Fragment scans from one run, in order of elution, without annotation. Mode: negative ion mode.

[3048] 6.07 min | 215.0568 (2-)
mass  Height
125.8725  999
157.8626  311
194.9873  210
166.9923  154
182.8595  128
126.8801  71
219.1226  67
195.0074  60
122.8935  56
128.9946  54
170.8709  49
186.8970  46
159.0419  44
197.1177  44
167.0097  38
153.1284  37
219.0968  33
78.9177  28

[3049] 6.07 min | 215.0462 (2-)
mass  Height
125.8725  999
157.8623  235
194.9876  204
166.9922  148
182.8588  131
186.8973  76
219.1122  66
122.8932  60
126.8802  60
153.1283  46
128.9953  41
116.9948  40
159.0418  37
197.1179  36
60.5680  35
195.0066  35
219.0863  29
170.8700  28

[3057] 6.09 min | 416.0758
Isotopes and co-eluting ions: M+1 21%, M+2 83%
mass  Height
160.8416  999
416.0769  339
381.1064  28

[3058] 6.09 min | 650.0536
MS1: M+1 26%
mass  Height
650.0516  999
215.1804  439
213.0155  171
435.0222  101
436.0281  101
630.0441  48
245.7733  35
166.9471  34
74.0588  31
84.1029  27

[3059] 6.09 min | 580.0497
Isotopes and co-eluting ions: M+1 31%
mass  Height
580.0502  999
367.0352  85
560.0430  27
559.0348  21
60.9218  18
491.0462  12
273.1483  8

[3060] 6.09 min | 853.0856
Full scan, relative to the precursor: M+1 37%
mass  Height
219.0865  999
853.0963  979
734.8453  211
239.9763  183
213.0145  182
126.8991  178
192.9238  171
79.0627  159
88.8743  158

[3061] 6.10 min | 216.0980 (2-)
mass  Height
125.8724  999
157.8625  255
126.8805  82
172.9926  50
170.8708  40
219.0672  29

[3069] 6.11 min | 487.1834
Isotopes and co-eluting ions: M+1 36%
mass  Height
259.1068  999
73.0398  804
487.1834  654
173.0580  97
60.9224  72
426.9820  54
386.9883  54
414.1719  52
435.8347  51
160.8410  50
329.9254  49
280.3196  44
60.9194  43
260.7276  42
110.0090  39

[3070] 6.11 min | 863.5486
mass  Height
219.0987  999
213.0146  614
343.3288  223
491.7127  213
159.0941  190
226.1902  186
175.1722  180

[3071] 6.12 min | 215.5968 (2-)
mass  Height
125.8724  999
157.8626  267
126.8803  79
194.9874  50
170.8706  41
166.9921  34
122.8935  26
219.1129  26

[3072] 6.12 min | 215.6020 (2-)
mass  Height
125.8725  999
157.8625  264
126.8800  69
194.9872  61
170.8700  48
166.9924  34
122.8935  30
182.8600  25
60.9226  24

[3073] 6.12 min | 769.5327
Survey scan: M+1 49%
mass  Height
255.2333  999
769.5299  427
701.2025  242
60.9177  220
588.2368  151
664.2776  139
516.3681  133
119.1225  133

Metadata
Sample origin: Danio rerio
Mass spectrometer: Thermo Q Exactive HF-X Orbitrap
Sample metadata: method: reversed phase C18, positive/negative switching, lipidomics; genotype: tango2 mutant; material: muscle; time: 4 weeks; chromatography: Reversed phase; ACQUITY UPLC BEH C18 (100 x 2.1mm,1.7um)
Project: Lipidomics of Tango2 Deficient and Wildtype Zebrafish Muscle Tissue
